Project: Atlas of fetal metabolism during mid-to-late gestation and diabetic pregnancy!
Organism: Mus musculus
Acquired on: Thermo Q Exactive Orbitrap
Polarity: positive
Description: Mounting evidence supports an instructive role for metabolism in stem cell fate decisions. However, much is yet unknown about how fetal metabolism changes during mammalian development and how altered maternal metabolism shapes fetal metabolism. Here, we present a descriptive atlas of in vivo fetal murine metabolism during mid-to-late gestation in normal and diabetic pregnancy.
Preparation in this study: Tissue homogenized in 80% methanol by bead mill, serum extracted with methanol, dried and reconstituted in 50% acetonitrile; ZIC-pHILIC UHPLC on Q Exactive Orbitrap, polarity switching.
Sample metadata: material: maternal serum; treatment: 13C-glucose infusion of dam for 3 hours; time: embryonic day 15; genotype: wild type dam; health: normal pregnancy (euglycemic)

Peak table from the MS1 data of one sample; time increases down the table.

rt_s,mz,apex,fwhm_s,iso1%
370,213.0629,9.5e4,19,-
370,160.1258,8.2e4,25,-
370,162.1231,7.6e4,25,-
370,285.0817,7.6e4,28,-
370,972.4783,5.2e4,44,-
370,875.4313,5.2e4,31,47
370,149.0260,4.2e4,16,-
370,873.3290,4.0e4,34,-
370,202.0815,4.0e4,31,-
370,213.0838,3.6e4,16,-
370,182.1144,3.0e4,28,-
370,432.2360,2.9e4,53,-
370,160.1200,2.9e4,18,-
370,204.0085,2.8e4,18,-
370,192.1587,1.9e4,25,-
373,162.0592,1.7e5,16,-
373,247.1279,1.5e5,37,-
373,133.0212,6.8e4,22,-
373,276.1947,5.8e4,125,-
373,162.1250,5.8e4,22,-
373,873.5271,5.5e4,37,-
373,876.9374,5.3e4,16,84
373,877.5386,5.1e4,31,-
373,386.1939,4.7e4,22,-
373,179.0632,2.7e4,71,-
376,236.1231,1.6e5,38,-
376,162.1689,1.3e5,34,-
376,182.0166,8.0e4,10,-
376,385.1269,6.9e4,19,-
376,329.0938,6.3e4,19,-
376,875.0302,5.5e4,37,83
376,877.1348,5.3e4,22,-
376,176.1045,5.2e4,28,-
376,260.0730,5.1e4,22,-
376,112.0757,4.6e4,31,-
376,378.1378,4.4e4,25,-
376,160.1887,3.9e4,28,-
376,876.5357,3.9e4,31,-
376,440.2042,3.7e4,49,-
376,394.0716,3.7e4,16,-
